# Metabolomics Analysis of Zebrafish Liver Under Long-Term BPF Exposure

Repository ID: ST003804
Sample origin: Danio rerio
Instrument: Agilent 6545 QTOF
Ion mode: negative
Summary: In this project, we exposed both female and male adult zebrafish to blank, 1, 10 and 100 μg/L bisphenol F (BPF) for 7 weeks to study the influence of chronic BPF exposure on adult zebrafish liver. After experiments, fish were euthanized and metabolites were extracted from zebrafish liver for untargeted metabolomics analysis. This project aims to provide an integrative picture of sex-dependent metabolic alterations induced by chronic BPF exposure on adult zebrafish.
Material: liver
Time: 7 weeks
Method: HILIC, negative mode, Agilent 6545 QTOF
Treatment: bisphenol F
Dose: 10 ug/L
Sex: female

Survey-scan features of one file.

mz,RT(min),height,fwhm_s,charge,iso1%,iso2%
381.1,6.17,3.9e3,6,-,-,-
256.1,6.17,8.5e2,9,-,-,-
318.1,6.18,1.1e4,8,1,9,-
171.0,6.18,7.4e3,8,-,-,-
197.0,6.18,6.7e2,8,-,-,-
302.1,6.18,6.3e2,6,-,-,-
195.0,6.27,2.4e3,8,-,-,-
279.1,6.30,1.9e3,9,-,-,-
298.0,6.32,1.0e3,8,-,-,-
808.1,6.33,1.7e3,8,1,31,-
403.6,6.33,1.4e3,8,-,-,-
271.0,6.33,5.1e2,5,-,-,-
83.0,6.33,4.8e2,26,-,-,-
173.0,6.35,8.3e2,5,-,-,-
195.1,6.37,8.9e3,8,1,7,-
154.1,6.38,1.0e4,17,1,6,-
270.1,6.38,7.6e2,5,-,-,-
300.1,6.40,1.0e3,10,-,-,-
365.1,6.42,7.6e2,9,-,-,-
125.0,6.42,5.1e2,6,-,-,-
127.1,6.43,2.1e3,10,-,-,-
313.1,6.43,1.6e3,8,-,-,-
255.2,6.43,8.6e2,561,-,-,-
145.1,6.45,8.1e4,8,1,4,1
291.1,6.45,3.5e3,8,1,14,-
128.0,6.45,7.6e2,8,-,-,-
205.0,6.50,1.4e3,10,-,-,-
277.1,6.52,6.7e2,5,-,-,-
319.0,6.52,6.7e2,9,-,-,-
131.0,6.53,8.3e3,6,1,5,-
113.0,6.53,7.9e2,6,-,-,-
337.1,6.55,1.3e3,9,-,-,-
487.2,6.57,2.9e3,6,-,-,-
147.0,6.57,1.6e3,26,-,-,-
116.9,6.57,4.7e2,10,-,-,-
473.2,6.58,2.1e3,6,1,16,-
129.0,6.58,1.1e3,12,-,-,-
87.0,6.58,4.9e2,9,-,-,-
341.1,6.60,2.1e3,22,-,-,-
179.1,6.60,1.5e3,22,-,-,-
209.0,6.60,8.7e2,10,-,-,-
286.1,6.60,8.3e2,8,-,-,-
496.2,6.60,8.3e2,7,-,-,-
101.0,6.60,5.6e2,32,-,-,-
173.0,6.60,5.1e2,14,-,-,-
664.1,6.62,5.7e3,7,1,20,-
161.0,6.62,4.6e3,23,1,8,-
191.0,6.62,2.3e3,13,-,-,-
533.1,6.62,6.9e2,7,-,-,-
551.1,6.62,5.5e2,6,-,-,-
688.2,6.65,1.6e3,6,1,23,-
104.0,6.65,8.6e2,10,-,-,-
175.0,6.65,4.6e2,4,-,-,-
346.1,6.67,1.5e4,8,1,10,-
453.1,6.67,1.5e3,6,-,-,-
189.0,6.68,5.2e2,6,-,-,-
111.0,6.70,6.6e3,7,-,-,-
653.1,6.70,1.5e3,6,-,-,-
173.0,6.70,6.4e2,16,-,-,-
79.0,6.71,3.7e3,7,-,-,-
418.1,6.71,1.5e3,7,-,-,-
306.1,6.75,1.2e5,8,1,8,3
613.2,6.75,2.6e3,6,1,19,-
152.5,6.75,9.9e2,7,-,-,-
272.1,6.75,6.3e2,8,-,-,-
146.0,6.80,4.6e4,9,1,5,1
128.0,6.80,1.2e3,10,-,-,-
102.1,6.81,2.3e3,9,-,-,-
382.6,6.81,5.6e2,6,-,-,-
662.1,6.83,1.0e4,8,1,21,-
174.1,6.83,5.1e3,5,1,9,-
540.1,6.83,2.7e3,8,1,18,-
766.1,6.83,5.2e2,6,-,-,-
809.2,6.83,4.8e2,6,-,-,-
221.1,6.85,6.3e2,24,-,-,-
214.1,6.86,4.6e3,8,1,7,-
488.2,6.86,3.8e3,10,1,20,-
131.1,6.86,2.5e3,8,-,-,-
556.2,6.88,4.8e2,6,-,-,-
234.1,6.90,5.6e2,6,-,-,-
281.0,6.91,7.5e2,6,-,-,-
174.0,6.93,4.3e3,6,-,-,-
474.1,6.93,2.0e3,5,-,-,-
132.0,7.01,3.9e4,10,1,4,1
88.0,7.01,2.3e3,10,-,-,-
427.1,7.03,8.3e2,8,-,-,-
115.1,7.03,5.7e2,63,-,-,-
244.1,7.05,3.6e4,8,1,5,1
97.0,7.05,3.1e4,8,-,-,-
182.1,7.05,8.1e3,8,1,6,-
79.0,7.05,4.6e3,9,-,-,-
96.0,7.05,3.4e3,8,-,-,-
228.1,7.05,2.9e3,9,-,-,-
123.0,7.05,2.4e3,9,1,12,-
167.0,7.05,1.7e3,8,-,-,-
168.0,7.05,1.1e3,8,-,-,-
280.0,7.05,1.0e3,8,-,-,-
103.0,7.05,7.9e2,12,-,-,-
731.3,7.05,5.9e2,7,-,-,-
124.0,7.06,1.1e3,8,-,-,-
548.2,7.06,9.1e2,9,-,-,-
152.0,7.06,6.9e2,8,-,-,-
84.0,7.10,5.5e3,524,-,-,-
168.0,7.10,1.4e3,11,-,-,-
117.0,7.11,6.2e3,5,-,-,-
154.1,7.11,1.3e3,11,-,-,-
134.0,7.13,9.2e2,11,-,-,-
209.0,7.15,7.7e2,7,-,-,-
171.0,7.16,7.8e3,7,-,-,-
343.0,7.18,1.0e3,4,-,-,-
147.0,7.20,3.0e3,9,-,-,-
495.0,7.20,5.0e2,4,-,-,-
558.1,7.21,8.1e3,8,1,14,-
323.0,7.21,2.6e3,8,-,-,-
229.0,7.21,5.7e2,7,-,-,-
101.0,7.25,1.9e3,9,-,-,-
649.2,7.25,5.8e2,5,-,-,-
145.0,7.26,7.5e3,7,1,5,-
169.0,7.28,4.8e2,7,-,-,-
487.1,7.31,1.2e3,7,-,-,-
606.1,7.34,2.1e4,7,1,13,3
240.0,7.34,5.0e2,8,-,-,-
210.0,7.39,2.3e3,8,-,-,-
347.0,7.41,2.6e4,8,1,9,2
426.0,7.41,8.6e3,9,1,10,-
161.0,7.41,4.0e3,19,-,-,-
443.1,7.41,1.2e3,18,-,-,-
549.2,7.41,7.0e2,19,-,-,-
851.2,7.41,6.9e2,9,1,39,-
930.2,7.41,5.5e2,8,-,-,-
503.2,7.43,1.5e4,18,1,16,4
341.1,7.43,6.9e3,18,1,11,-
425.1,7.43,1.2e3,18,-,-,-
383.1,7.44,9.3e2,20,-,-,-
179.1,7.44,9.3e2,21,-,-,-
229.0,7.44,7.8e2,14,-,-,-
613.1,7.46,5.7e2,8,-,-,-
445.0,7.48,5.1e2,6,-,-,-
601.1,7.49,1.1e3,7,-,-,-
699.1,7.53,4.8e2,5,-,-,-
79.0,7.54,3.4e3,14,-,-,-
140.0,7.54,1.1e3,10,-,-,-
327.0,7.54,5.5e2,9,-,-,-
97.0,7.56,1.3e4,13,-,-,-
292.9,7.56,1.6e3,9,-,-,-
196.9,7.56,7.4e2,13,-,-,-
115.0,7.58,5.1e3,13,-,-,-
231.0,7.58,1.3e3,9,-,-,-
89.0,7.58,7.4e2,14,-,-,-
133.0,7.59,1.1e5,11,1,3,-
194.9,7.59,1.8e3,10,-,-,-
71.0,7.59,7.4e2,12,-,-,-
91.0,7.63,2.0e3,46,-,-,-
207.0,7.64,3.2e3,10,-,-,-
153.0,7.64,2.2e3,8,-,-,-
196.0,7.64,8.2e2,8,-,-,-
135.0,7.66,2.9e3,12,-,-,-
357.0,7.68,1.6e3,9,-,-,-
259.0,7.69,4.3e3,15,1,9,-
519.1,7.69,4.8e2,6,-,-,-
445.1,7.79,5.1e2,8,-,-,-
289.0,7.81,2.2e3,8,-,-,-
221.1,7.84,7.3e2,9,-,-,-
565.0,7.86,3.1e4,8,1,11,3
665.2,7.89,1.2e4,16,1,22,6
403.0,7.93,9.2e2,9,-,-,-
169.0,7.96,2.0e4,9,1,3,4
362.1,7.96,1.3e3,8,-,-,-
209.0,7.99,5.0e2,10,-,-,-
506.0,8.01,1.2e4,12,1,10,3
528.0,8.01,7.1e2,14,-,-,-
149.0,8.01,5.5e2,11,-,-,-
185.0,8.04,9.1e2,11,-,-,-
519.1,8.07,1.6e3,7,-,-,-
259.0,8.09,1.2e4,9,1,7,-
91.0,8.09,1.7e3,25,-,-,-
766.0,8.09,5.4e2,8,-,-,-
357.0,8.11,8.0e3,8,1,7,5
139.0,8.12,2.3e3,9,-,-,-
173.0,8.19,1.5e3,9,-,-,-
351.1,8.21,1.1e3,10,-,-,-
283.0,8.21,1.0e3,15,-,-,-
270.9,8.21,6.7e2,15,-,-,-
129.0,8.21,5.9e2,9,-,-,-
99.0,8.24,9.4e2,12,-,-,-
97.0,8.26,2.6e4,12,-,-,-
194.9,8.26,1.5e4,9,-,-,-
196.9,8.26,1.2e3,10,-,-,-
174.9,8.26,1.2e3,14,-,-,-
80.0,8.26,5.7e2,15,-,-,-
264.9,8.27,3.8e3,7,-,-,-
371.5,8.27,2.0e3,9,-,-,-
744.1,8.27,1.7e3,8,1,26,-
176.9,8.27,5.4e2,6,-,-,-
79.0,8.29,1.7e3,10,-,-,-
167.0,8.31,3.8e3,8,-,-,-
252.9,8.31,5.3e2,12,-,-,-
89.0,8.32,2.0e3,16,-,-,-
245.0,8.34,7.4e2,8,-,-,-
588.1,8.36,6.9e2,9,-,-,-
194.9,8.39,9.0e2,20,-,-,-
116.9,8.39,7.0e2,22,-,-,-
189.0,8.44,1.4e3,6,-,-,-
91.0,8.46,1.6e3,13,-,-,-
173.0,8.46,1.2e3,13,-,-,-
483.0,8.51,5.8e2,16,-,-,-
611.1,8.60,2.9e3,8,1,23,14
305.1,8.62,1.1e3,9,1,28,-
123.0,8.65,5.5e2,16,-,-,-
101.0,8.69,4.7e3,12,-,-,-
145.0,8.70,9.1e2,13,-,-,-
182.9,8.75,1.5e3,5,-,-,-
298.9,8.80,1.9e3,7,-,-,-
200.9,8.80,1.2e3,9,-,-,-
156.9,8.80,8.1e2,10,-,-,-
117.0,8.82,5.4e4,10,1,1,5
161.0,8.82,1.8e4,10,1,3,6
198.9,8.82,9.3e3,8,-,-,-
154.9,8.82,6.3e3,8,-,-,-
236.9,8.82,5.0e3,7,-,-,-
336.8,8.82,1.4e3,7,-,-,-
260.9,8.82,7.7e2,12,-,-,-
292.8,8.82,6.3e2,6,-,-,-
436.8,8.82,5.5e2,4,-,-,-
73.0,8.84,1.6e4,10,-,-,-
75.0,8.84,1.1e3,12,-,-,-
238.9,8.84,1.0e3,8,-,-,-
320.8,8.87,6.3e2,9,-,-,-
276.9,8.87,5.6e2,11,-,-,-
220.9,8.89,2.6e3,11,-,-,-
282.9,8.89,5.1e2,10,-,-,-
138.9,8.92,5.5e3,10,-,-,-
182.9,8.92,4.8e3,11,-,-,-
145.0,8.94,3.3e3,12,-,-,-
204.9,8.94,2.4e3,9,-,-,-
101.0,8.95,2.0e4,12,-,-,-
123.0,8.95,5.0e3,8,1,6,-
244.9,8.95,5.4e2,8,-,-,-
167.0,8.97,2.8e3,10,-,-,-
188.9,8.97,1.1e3,8,-,-,-
85.0,8.97,4.8e2,17,-,-,-
579.0,9.00,2.0e3,10,1,20,-
91.0,9.15,1.6e3,9,-,-,-
145.1,9.17,1.5e3,10,-,-,-
173.1,9.25,1.1e3,11,-,-,-
194.9,9.30,5.9e2,107,-,-,-
320.1,9.40,1.3e3,10,-,-,-
302.1,9.40,4.7e2,6,-,-,-
133.0,9.42,6.2e2,76,-,-,-
96.0,9.47,5.1e2,242,-,-,-
104.0,9.77,1.4e3,259,-,-,-
154.9,9.93,5.3e2,116,-,-,-
173.0,10.10,2.3e3,125,-,-,-
77.0,10.59,6.0e2,112,-,-,-
95.0,10.63,7.8e3,279,-,-,-
105.9,12.72,6.9e2,256,-,-,-
191.0,13.68,1.6e3,161,-,-,-
156.9,13.81,6.9e2,241,-,-,-
97.0,13.91,1.0e3,67,-,-,-
175.0,14.04,4.8e3,249,-,-,-
283.3,16.00,5.8e2,9,-,-,-
337.9,16.02,3.7e3,6,-,-,-
560.9,16.02,1.9e3,5,-,-,-
77.0,16.02,4.9e2,36,-,-,-
249.0,16.03,5.7e4,5,-,-,-
119.0,16.07,4.0e4,4,-,-,-
119.0,16.67,1.4e4,5,-,-,-
119.0,16.77,1.5e4,7,-,-,-
119.0,16.88,1.4e4,6,-,-,-
119.0,16.97,1.4e4,8,-,-,-
119.0,17.27,1.4e4,12,-,-,-
119.0,17.45,1.4e4,9,-,-,-
119.0,17.62,1.4e4,6,-,-,-
119.0,17.72,1.3e4,11,-,-,-
119.0,17.95,1.3e4,9,-,-,-
119.0,18.05,1.3e4,4,-,-,-
119.0,18.15,1.3e4,6,-,-,-
119.0,18.25,1.3e4,20,-,-,-
103.0,18.30,4.7e2,92,-,-,-
119.0,18.59,1.3e4,14,-,-,-
119.0,19.14,1.2e4,5,-,-,-
119.0,19.20,1.3e4,19,-,-,-
119.0,19.64,1.3e4,12,-,-,-
119.0,19.75,1.2e4,8,-,-,-
119.0,20.70,1.2e4,19,-,-,-
119.0,21.02,1.3e4,12,-,-,-
119.0,21.15,1.2e4,13,-,-,-
119.0,21.41,1.3e4,8,-,-,-
119.0,21.49,1.3e4,8,-,-,-
119.0,21.66,1.2e4,8,-,-,-
119.0,21.92,1.2e4,8,-,-,-
119.0,21.97,1.3e4,15,-,-,-
119.0,22.44,1.2e4,20,-,-,-
119.0,22.67,1.2e4,11,-,-,-
119.0,22.79,1.3e4,21,-,-,-
119.0,23.12,1.2e4,5,-,-,-
119.0,23.17,1.1e4,4,-,-,-
119.0,23.42,1.2e4,9,-,-,-
119.0,23.56,1.2e4,7,-,-,-
119.0,23.74,1.2e4,8,-,-,-
